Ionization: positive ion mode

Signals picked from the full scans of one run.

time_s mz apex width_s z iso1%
724 468.395 1.3e1 6 - -
724 393.342 1.2e1 5 - -
724 102.511 6.7e0 4 - -
724 102.015 6.5e0 8 - -
725 158.964 3.4e1 6 - -
725 126.968 6.1e0 4 - -
725 454.300 3.8e1 5 - -
725 296.137 5.1e0 4 - -
726 440.361 3.3e1 9 - -
726 579.298 1.5e1 3 - -
726 158.006 9.1e0 3 - -
726 597.311 8.1e0 6 - -
726 183.988 6.1e0 4 - -
726 399.258 1.2e1 4 - -
727 241.887 2.6e1 8 - -
727 410.342 2.5e1 6 - -
727 163.991 7.0e0 5 - -
727 101.016 6.1e0 6 - -
727 143.965 3.8e1 8 - -
727 128.954 2.2e1 7 - -
727 178.998 8.1e0 4 - -
727 102.037 6.1e0 4 - -
728 424.367 2.5e1 4 - -
728 145.956 1.4e1 5 - -
728 444.334 5.1e0 3 - -
728 313.240 2.0e1 4 - -
728 327.259 6.5e0 4 - -
729 484.386 2.5e1 5 - -
729 415.307 2.2e1 6 - -
729 579.288 1.1e1 4 - -
729 124.959 7.1e0 4 - -
729 100.961 6.1e0 10 - -
730 522.363 4.3e1 7 - -
730 158.967 3.4e1 9 - -
730 143.960 2.7e1 3 - -
730 306.898 5.1e0 3 - -
730 117.959 6.4e0 3 - -
730 108.968 6.1e0 5 - -
730 102.509 5.1e0 6 - -
731 445.315 2.8e1 9 - -
731 130.967 1.3e1 8 - -
731 178.989 9.1e0 4 - -
731 485.399 6.1e0 3 - -
731 357.269 4.5e1 7 - -
731 140.995 3.3e1 2 - -
731 101.509 8.1e0 12 - -
732 113.965 3.7e1 5 - -
733 159.974 5.1e0 3 - -
733 367.325 5.1e0 3 - -
733 101.074 1.6e1 9 - -
734 243.892 1.6e1 3 - -
734 145.965 1.5e1 3 - -
734 454.292 2.6e1 6 - -
735 184.992 3.4e1 4 - -
735 241.888 2.5e1 5 - -
735 125.966 1.1e1 5 - -
735 113.016 2.6e1 4 - -
735 127.969 4.5e0 6 - -
736 101.508 8.1e0 3 - -
736 130.004 6.1e0 5 - -
737 144.987 1.2e1 10 - -
738 113.967 4.4e1 38 - -
738 158.970 3.5e1 4 - -
738 102.508 6.1e0 4 - -
738 108.962 5.1e0 7 - -
738 114.017 6.5e0 6 - -
739 111.524 3.5e1 10 - -
740 128.956 2.5e1 11 - -
740 242.890 8.1e0 4 - -
740 102.131 7.1e0 8 - -
740 556.452 6.1e0 3 - -
740 153.973 7.4e0 4 - -
740 335.264 7.1e0 3 - -
741 165.985 1.4e1 4 - -
741 114.972 5.1e0 8 - -
741 285.926 5.1e0 4 - -
742 100.014 1.7e1 17 - -
742 126.976 1.0e1 4 - -
742 101.514 7.9e0 5 - -
742 154.983 3.4e1 5 - -
742 115.968 3.1e1 23 - -
742 158.966 2.3e1 6 - -
742 164.001 8.1e0 3 - -
743 110.021 4.2e1 26 - -
743 145.956 1.4e1 4 - -
743 114.020 6.1e0 6 - -
743 112.519 2.2e1 4 - -
743 117.964 1.2e1 8 - -
744 141.002 2.2e1 4 - -
744 151.981 6.4e0 3 - -
745 130.971 1.1e1 10 - -
745 195.997 9.1e0 8 - -
746 145.960 2.3e1 4 - -
746 100.956 6.1e0 8 - -
746 113.018 2.6e1 44 - -
746 556.435 8.2e0 2 - -
747 101.008 1.0e1 4 - -
747 149.027 1.7e1 4 - -
747 112.970 1.5e1 3 - -
747 314.922 5.0e0 4 - -
748 185.986 9.5e0 3 - -
748 256.919 1.0e1 4 - -
749 301.142 1.3e1 6 - -
749 149.954 6.1e0 4 - -
750 184.993 3.6e1 4 - -
750 102.034 6.2e0 8 - -
751 159.976 7.1e0 5 - -
751 109.522 6.0e0 5 - -
752 284.918 1.1e1 9 - -
752 282.898 7.1e0 3 - -
752 561.374 7.1e0 5 - -
752 102.093 1.0e1 5 - -
752 279.174 9.3e0 4 - -
753 154.969 2.2e1 6 - -
753 512.420 1.6e1 4 - -
753 140.960 1.4e1 5 - -
753 144.986 1.2e1 5 - -
754 171.153 5.1e0 4 - -
754 128.958 1.1e1 4 - -
754 101.510 8.1e0 8 - -
755 163.991 6.1e0 4 - -
756 522.353 2.9e1 4 - -
756 145.960 2.6e1 10 - -
756 113.016 2.3e1 4 - -
756 146.984 1.0e1 3 - -
756 112.967 9.6e0 7 - -
756 110.521 8.8e0 8 - -
757 153.966 8.4e0 7 - -
757 149.027 2.8e1 5 - -
757 473.338 2.1e1 6 - -
758 154.978 3.4e1 5 - -
758 115.970 2.2e1 6 - -
758 101.071 1.6e1 10 - -
758 147.965 6.1e0 6 - -
758 103.958 4.1e0 9 - -
759 145.957 1.9e1 6 - -
759 130.973 8.3e0 3 - -
759 102.507 6.8e0 3 - -
760 424.356 1.1e1 5 - -
760 101.012 9.1e0 5 - -
760 523.349 8.1e0 3 - -
760 509.289 1.6e1 7 - -
760 256.915 1.1e1 3 - -
762 102.093 1.0e1 3 - -
762 301.152 6.1e0 4 - -
762 149.992 7.5e0 4 - -
763 154.995 1.9e1 5 - -
763 142.990 1.4e1 5 - -
763 146.987 6.1e0 3 - -
763 556.432 5.1e0 3 - -
763 125.966 1.1e1 6 - -
763 144.989 1.1e1 3 - -
764 117.965 1.3e1 4 - -
764 130.970 1.2e1 6 - -
764 110.019 3.4e1 7 - -
764 429.326 3.1e1 10 - -
764 154.968 1.6e1 8 - -
764 149.028 1.6e1 5 - -
765 140.999 3.2e1 19 - -
765 115.966 2.4e1 3 - -
765 107.075 6.1e0 4 - -
765 182.975 4.5e1 7 - -
765 337.280 3.6e1 11 - -
765 429.316 2.8e1 4 - -
765 137.967 1.5e1 5 - -
765 102.029 5.1e0 4 - -
766 246.899 6.1e0 4 - -
766 385.296 1.8e1 5 - -
766 338.285 1.4e1 5 - -
766 102.094 9.1e0 5 - -
766 158.011 8.5e0 3 - -
766 130.967 7.4e0 6 - -
767 182.196 8.1e0 4 - -
767 142.963 5.1e0 4 - -
767 241.884 2.2e1 10 - -
767 114.018 1.0e1 8 - -
767 109.970 6.0e0 3 - -
768 156.993 1.2e1 6 - -
769 124.955 1.0e1 9 - -
769 147.946 5.1e0 6 - -
769 469.389 7.1e0 5 - -
770 186.982 3.1e1 12 - -
770 101.010 9.1e0 11 - -
770 128.952 8.2e0 7 - -
771 153.964 1.5e1 5 - -
771 100.013 2.1e1 18 - -
771 145.958 1.8e1 12 - -
771 138.981 1.5e1 2 - -
771 100.955 7.1e0 9 - -
772 117.970 1.2e1 5 - -
772 451.360 1.0e1 3 - -
772 126.963 6.1e0 4 - -
772 169.981 5.1e0 5 - -
773 110.524 6.1e0 10 - -
774 143.963 4.1e1 6 - -
774 223.989 2.7e1 6 - -
774 102.090 8.1e0 5 - -
774 385.298 1.6e1 5 - -
775 154.970 2.8e1 4 - -
775 137.967 1.8e1 5 - -
775 284.913 1.3e1 8 - -
775 149.027 1.0e1 4 - -
775 244.889 8.1e0 5 - -
775 161.977 5.1e0 6 - -
776 110.020 3.5e1 11 - -
776 101.074 1.7e1 7 - -
776 140.957 1.5e1 3 - -
776 188.993 6.1e0 7 - -
776 113.515 5.1e0 2 - -
776 158.969 2.4e1 5 - -
776 165.994 1.7e1 5 - -
777 113.964 3.4e1 4 - -
777 144.986 1.3e1 9 - -
777 159.970 6.6e0 7 - -
778 113.020 4.0e1 9 - -
778 101.509 1.0e1 10 - -
778 241.888 2.8e1 7 - -
778 429.327 1.8e1 2 - -
778 128.956 1.2e1 7 - -
779 142.980 1.1e1 5 - -
779 313.909 7.6e0 3 - -
779 102.130 9.1e0 5 - -
779 110.523 8.1e0 5 - -
779 570.447 6.1e0 6 - -
780 137.971 1.5e1 4 - -
781 140.999 3.6e1 10 - -
781 156.996 9.1e0 4 - -
781 115.967 3.2e1 41 - -
781 165.992 2.0e1 3 - -
781 196.000 1.0e1 4 - -
781 101.512 1.0e1 7 - -
781 163.993 8.1e0 7 - -
782 125.965 8.1e0 3 - -
782 112.518 3.0e1 12 - -
782 169.985 8.1e0 7 - -
783 186.980 3.1e1 7 - -
783 165.990 2.3e1 4 - -
783 100.015 1.6e1 13 - -
784 153.007 5.1e0 5 - -
784 408.370 4.1e0 4 - -
784 145.960 2.3e1 6 - -
784 570.473 7.1e0 5 - -
785 473.357 7.1e0 5 - -
785 228.232 5.1e0 3 - -
785 113.017 2.7e1 11 - -
786 110.021 3.1e1 34 - -
786 101.011 1.2e1 6 - -
786 678.470 7.1e0 5 - -
786 102.131 7.1e0 4 - -
786 112.645 5.1e0 3 - -
787 182.973 4.4e1 6 - -
787 100.011 1.5e1 3 - -
787 125.970 1.4e1 6 - -
787 108.963 6.1e0 7 - -
787 166.992 6.1e0 5 - -
788 241.892 2.1e1 4 - -
788 575.428 7.1e0 5 - -
788 167.997 7.1e0 2 - -
788 155.987 6.1e0 3 - -
788 108.025 5.1e0 3 - -
789 101.511 1.4e1 10 - -
789 274.860 5.3e0 4 - -
789 159.972 8.1e0 10 - -
790 138.980 1.4e1 11 - -
790 144.993 9.1e0 5 - -
790 114.018 7.1e0 3 - -
790 102.510 5.1e0 4 - -
791 140.999 4.2e1 9 - -
791 241.885 2.0e1 3 - -
791 526.440 1.2e1 4 - -
791 183.964 1.0e1 4 - -
791 188.982 5.1e0 7 - -
791 245.886 1.4e1 5 - -
791 179.003 9.1e0 4 - -
791 252.865 5.1e0 4 - -
792 101.966 6.6e0 3 - -
792 102.018 5.1e0 4 - -
793 100.014 1.9e1 22 - -
793 149.957 6.1e0 7 - -
793 242.881 5.3e0 4 - -
794 113.016 3.0e1 19 - -
794 546.406 5.7e0 5 - -
794 140.996 3.7e1 7 - -
794 223.996 3.0e1 12 - -
794 101.071 1.6e1 3 - -
794 167.993 5.1e0 4 - -
795 142.987 1.6e1 5 - -
795 113.969 3.0e1 17 - -
795 286.907 1.0e1 3 - -
795 102.091 1.0e1 8 - -
795 124.961 8.1e0 3 - -
795 290.600 8.1e0 4 - -
796 539.188 2.1e1 5 - -
796 140.959 1.7e1 5 - -
796 144.979 1.2e1 3 - -
796 107.071 5.1e0 6 - -
797 108.961 9.1e0 3 - -
798 483.272 1.7e1 4 - -
798 114.018 1.2e1 10 - -
798 447.254 3.3e1 14 - -
798 128.952 1.1e1 4 - -
799 465.266 4.2e1 13 - -
799 284.921 1.7e1 4 - -
799 304.968 8.2e0 4 - -
799 223.991 3.3e1 7 - -
799 101.073 1.9e1 11 - -
799 101.010 1.5e1 4 - -
800 505.263 2.4e1 9 - -
800 165.987 2.2e1 4 - -
800 140.954 1.4e1 7 - -
800 526.421 8.1e0 3 - -
800 149.996 5.1e0 5 - -
801 337.282 1.6e1 6 - -
801 487.360 1.6e1 10 - -
801 417.236 8.1e0 5 - -
802 290.611 1.5e1 4 - -
802 156.994 1.6e1 4 - -
802 117.963 1.5e1 8 - -
802 128.957 1.2e1 3 - -
803 639.154 1.1e1 4 - -
803 165.989 2.1e1 3 - -
803 156.989 1.0e1 4 - -
803 260.898 8.1e0 4 - -
803 102.507 7.1e0 3 - -
803 291.609 6.1e0 5 - -
804 243.890 3.1e1 5 - -
804 108.020 6.1e0 4 - -
805 186.983 3.9e1 3 - -
805 125.966 1.2e1 5 - -
805 101.512 1.1e1 6 - -
805 483.282 2.3e1 4 - -
805 101.076 2.0e1 4 - -
805 151.982 6.1e0 6 - -
806 302.983 1.3e1 3 - -
807 115.965 2.5e1 7 - -
807 137.966 1.7e1 4 - -
808 539.192 2.1e1 9 - -
808 337.280 1.4e1 3 - -
808 465.260 4.5e1 7 - -
808 223.992 4.2e1 7 - -
808 140.965 1.0e1 3 - -
809 447.247 2.8e1 4 - -
809 284.921 1.9e1 7 - -
809 541.185 1.2e1 9 - -
810 144.986 1.3e1 5 - -
810 101.508 1.0e1 5 - -
810 114.014 9.1e0 4 - -
810 167.982 8.1e0 4 - -
810 102.510 5.1e0 7 - -
810 114.018 1.0e1 4 - -
810 272.895 8.1e0 4 - -
811 102.100 9.1e0 8 - -
811 101.009 9.0e0 4 - -
811 112.972 5.7e0 3 - -
811 243.891 3.8e1 3 - -
811 113.969 2.4e1 5 - -
811 165.992 2.1e1 10 - -
811 101.969 6.1e0 6 - -
812 140.993 4.2e1 6 - -
812 128.953 1.2e1 5 - -
813 137.969 1.7e1 13 - -
813 117.962 1.5e1 4 - -
813 270.098 1.2e1 2 - -
813 108.022 5.3e0 6 - -
814 312.265 2.0e1 10 - -
814 117.969 1.2e1 2 - -
815 115.971 3.0e1 6 - -
815 154.968 1.7e1 5 - -
815 224.988 1.0e1 5 - -
815 465.269 3.5e1 8 - -
815 186.982 3.1e1 10 - -
816 112.522 2.8e1 4 - -
816 101.510 1.3e1 6 - -
816 111.953 5.1e0 4 - -
816 145.964 2.4e1 6 - -
816 161.978 9.1e0 5 - -
816 101.016 7.3e0 7 - -
817 154.971 2.7e1 7 - -
817 702.542 8.1e0 6 - -
817 101.076 1.7e1 6 - -
817 202.995 6.1e0 5 - -
818 115.967 2.5e1 6 - -
818 101.965 6.1e0 7 - -
818 100.012 2.0e1 5 - -
818 505.260 1.6e1 13 - -
819 156.994 1.1e1 4 - -
819 201.011 5.1e0 5 - -
819 539.193 2.3e1 6 - -
819 102.131 7.1e0 9 - -
819 304.977 6.1e0 5 - -
820 284.916 1.8e1 5 - -
821 526.434 9.1e0 5 - -
821 145.959 2.1e1 4 - -
821 165.985 1.7e1 6 - -
822 100.016 2.2e1 7 - -
822 138.984 1.3e1 5 - -
823 223.992 3.8e1 12 - -
823 256.918 1.5e1 8 - -
823 201.005 1.0e1 4 - -
823 114.017 9.4e0 11 - -
